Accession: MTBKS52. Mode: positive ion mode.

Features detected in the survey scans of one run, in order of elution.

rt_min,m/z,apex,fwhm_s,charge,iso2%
10.50,141.962,3.4e1,5,-,-
10.51,117.964,1.4e1,3,-,-
10.52,100.014,1.1e1,4,-,-
10.53,144.988,1.2e1,5,-,-
10.54,128.956,4.5e1,56,-,-
10.55,130.971,3.9e1,12,-,-
10.56,169.985,1.2e1,6,-,-
10.57,141.969,4.4e1,8,-,-
10.58,731.291,2.0e1,5,-,-
10.58,113.015,1.1e1,9,-,-
10.59,139.989,2.9e1,3,-,-
10.59,452.247,1.6e1,5,-,-
10.60,143.964,1.9e1,3,-,-
10.60,101.072,1.4e1,2,-,-
10.60,540.314,1.2e1,4,-,-
10.60,169.979,1.2e1,5,-,-
10.61,492.284,2.4e1,6,-,-
10.61,115.967,2.2e1,3,-,-
10.61,261.224,2.0e1,2,-,-
10.61,112.958,1.5e1,2,-,-
10.61,412.220,1.4e1,3,-,-
10.61,113.022,1.3e1,6,-,-
10.62,354.278,3.2e1,3,-,-
10.67,110.021,3.7e1,207,-,-
10.67,241.898,1.4e1,6,-,-
10.68,130.974,3.8e1,3,-,-
10.68,700.368,1.7e1,3,-,-
10.69,366.155,1.0e1,3,-,-
10.70,186.966,4.2e1,15,-,-
10.70,695.408,3.5e1,8,-,-
10.71,335.265,4.2e1,12,1,-
10.71,695.424,3.5e1,5,1,-
10.71,731.301,3.0e1,8,-,-
10.71,241.894,1.9e1,6,-,-
10.71,367.651,1.6e1,6,-,-
10.71,354.278,4.8e1,3,1,-
10.71,261.230,3.2e1,3,-,-
10.71,733.304,1.9e1,3,-,-
10.71,368.149,1.7e1,3,-,-
10.71,701.359,1.6e1,3,-,-
10.71,243.221,1.5e1,3,-,-
10.73,186.963,3.9e1,11,-,-
10.74,111.525,2.1e1,5,-,-
10.74,141.001,1.4e1,9,-,-
10.74,110.520,1.0e1,7,-,-
10.75,595.295,2.3e1,10,-,-
10.75,577.285,1.1e1,11,-,-
10.76,115.969,2.3e1,10,-,-
10.79,137.965,1.1e1,3,-,-
10.80,143.965,2.1e1,8,-,-
10.81,139.991,3.9e1,15,-,-
10.82,130.970,3.1e1,14,-,-
10.82,112.519,1.7e1,11,-,-
10.82,145.935,1.0e1,5,-,-
10.84,139.995,3.6e1,12,-,-
10.85,130.015,1.5e1,7,-,-
10.86,186.961,4.1e1,5,-,-
10.87,158.005,2.2e1,11,-,-
10.87,130.011,1.3e1,8,-,-
10.87,141.968,4.2e1,12,-,-
10.88,113.968,5.3e1,50,-,-
10.90,113.018,1.7e1,24,-,-
10.90,154.999,1.4e1,3,-,-
10.93,278.227,2.9e1,6,-,-
10.93,241.896,1.6e1,7,-,-
10.93,159.972,1.5e1,3,-,-
10.95,158.010,2.3e1,6,-,-
10.95,520.275,1.8e1,5,-,-
10.96,145.960,1.2e1,4,-,-
10.98,130.972,3.0e1,20,-,-
10.99,141.004,1.7e1,6,-,-
10.99,112.965,1.0e1,8,-,-
11.00,505.259,4.1e1,3,-,-
11.01,111.985,1.8e1,9,-,-
11.02,111.522,2.6e1,14,-,-
11.02,527.242,2.1e1,4,-,-
11.04,130.011,1.7e1,6,-,-
11.04,165.992,1.0e1,3,-,-
11.05,182.983,2.4e1,5,-,-
11.05,469.139,1.1e1,7,-,-
11.06,561.170,1.1e1,5,-,-
11.07,184.988,2.3e1,3,-,-
11.07,100.013,1.0e1,7,-,-
11.08,143.965,2.1e1,5,-,-
11.08,169.982,1.2e1,4,-,-
11.09,479.310,5.0e1,8,-,-
11.10,479.302,5.4e1,5,-,-
11.11,113.968,5.2e1,64,-,-
11.11,241.891,1.6e1,8,-,-
11.12,469.246,2.2e1,3,-,-
11.13,158.007,2.7e1,7,-,-
11.14,145.961,1.3e1,5,-,-
11.15,337.282,2.5e1,7,-,-
11.15,467.139,1.1e1,5,-,-
11.16,522.356,2.8e1,5,-,-
11.16,559.173,1.3e1,5,-,-
11.16,169.985,1.3e1,4,-,-
11.16,1015.304,1.1e1,6,-,-
11.16,542.331,1.1e1,4,-,-
11.17,102.016,1.0e1,3,-,-
11.19,143.971,2.1e1,6,-,-
11.19,581.296,1.0e1,4,-,-
11.20,1018.822,1.4e1,6,-,-
11.20,1014.562,1.4e1,6,-,-
11.20,634.203,1.0e1,2,-,-
11.20,412.212,1.7e1,4,-,-
11.21,184.993,2.5e1,14,-,-
11.23,527.249,3.2e1,6,-,-
11.23,452.249,1.7e1,3,-,-
11.23,1352.417,1.4e1,9,-,-
11.24,635.209,2.6e1,3,-,-
11.24,261.224,2.0e1,5,-,-
11.24,259.210,1.2e1,3,-,-
11.25,561.189,3.3e1,4,-,-
11.25,506.275,3.2e1,6,-,-
11.25,1009.499,2.1e1,5,-,-
11.25,241.892,1.5e1,3,-,-
11.25,302.980,1.0e1,4,-,-
11.26,469.248,3.8e1,6,1,-
11.26,128.955,3.3e1,23,-,-
11.26,559.184,2.8e1,8,-,-
11.26,563.189,1.2e1,7,-,-
11.26,1009.521,1.6e1,5,-,-
11.30,158.010,2.0e1,12,-,-
11.30,532.355,1.8e1,4,-,-
11.30,1352.762,1.2e1,4,-,-
11.31,115.969,2.9e1,6,-,-
11.31,337.283,4.4e1,6,-,-
11.31,141.001,1.6e1,7,-,-
11.32,561.297,1.8e1,3,-,-
11.33,523.296,3.1e1,6,-,-
11.33,111.987,2.0e1,5,-,-
11.33,412.218,1.7e1,9,-,-
11.33,1014.812,1.4e1,5,-,-
11.34,469.240,3.3e1,12,-,-
11.35,261.227,2.1e1,4,-,-
11.35,471.166,1.1e1,5,-,-
11.36,542.317,1.7e1,4,-,-
11.37,452.250,3.4e1,5,-,-
11.37,354.285,2.0e1,2,-,-
11.37,596.311,1.6e1,11,-,-
11.37,240.108,1.4e1,4,-,-
11.37,336.267,3.3e1,9,-,-
11.38,112.520,1.8e1,19,-,-
11.38,115.965,1.6e1,5,-,-
11.39,141.962,5.1e1,8,-,-
11.39,186.964,4.2e1,3,-,-
11.39,165.993,1.1e1,4,-,-
11.40,601.267,2.3e1,6,-,-
11.40,145.961,1.1e1,4,-,-
11.41,632.200,3.1e1,6,-,-
11.41,596.322,2.0e1,4,-,-
11.41,535.230,1.0e1,3,-,-
11.42,633.207,4.8e1,5,-,-
11.42,635.208,4.7e1,6,-,-
11.42,111.989,1.5e1,5,-,-
11.42,601.282,1.3e1,6,-,-
11.42,632.210,3.4e1,5,-,-
11.42,596.332,2.5e1,5,-,-
11.42,158.007,1.6e1,16,-,-
11.42,560.193,1.3e1,6,-,-
11.43,507.271,2.9e1,7,-,-
11.43,636.224,1.6e1,5,-,-
11.43,117.965,1.1e1,2,-,-
11.44,532.357,3.5e1,5,-,-
11.44,505.257,2.1e1,6,-,-
11.44,130.014,1.5e1,3,-,-
11.45,497.321,5.3e1,6,-,-
11.45,261.229,3.6e1,5,-,-
11.45,498.331,2.1e1,4,-,-
11.45,560.388,2.0e1,9,-,-
11.46,354.280,3.9e1,12,-,-
11.46,241.895,1.0e1,5,-,-
11.47,523.288,4.1e1,5,-,-
11.47,112.967,1.1e1,5,-,-
11.48,507.284,3.0e1,4,-,-
11.48,569.240,1.4e1,4,-,-
11.48,471.260,1.3e1,6,-,-
11.48,141.003,1.5e1,5,-,-
11.49,113.018,2.0e1,18,-,-
11.49,140.998,1.5e1,7,-,-
11.49,527.251,1.0e1,5,-,-
11.50,241.891,1.2e1,7,-,-
11.51,130.968,1.9e1,4,-,-
11.53,184.994,2.6e1,6,-,-
11.53,117.960,1.1e1,3,-,-
11.53,145.960,1.2e1,4,-,-
11.53,101.073,1.2e1,7,-,-
11.54,139.993,4.1e1,19,-,-
11.56,165.994,1.1e1,5,-,-
11.57,489.263,3.1e1,7,-,-
11.57,505.265,2.5e1,3,-,-
11.57,559.181,1.7e1,6,-,-
11.57,338.281,1.3e1,11,-,-
11.57,262.228,1.2e1,4,-,-
11.59,488.246,3.5e1,3,-,-
11.59,546.369,2.1e1,8,-,-
11.59,130.969,2.0e1,12,-,-
11.59,558.178,1.9e1,4,-,-
11.59,569.245,1.2e1,4,-,-
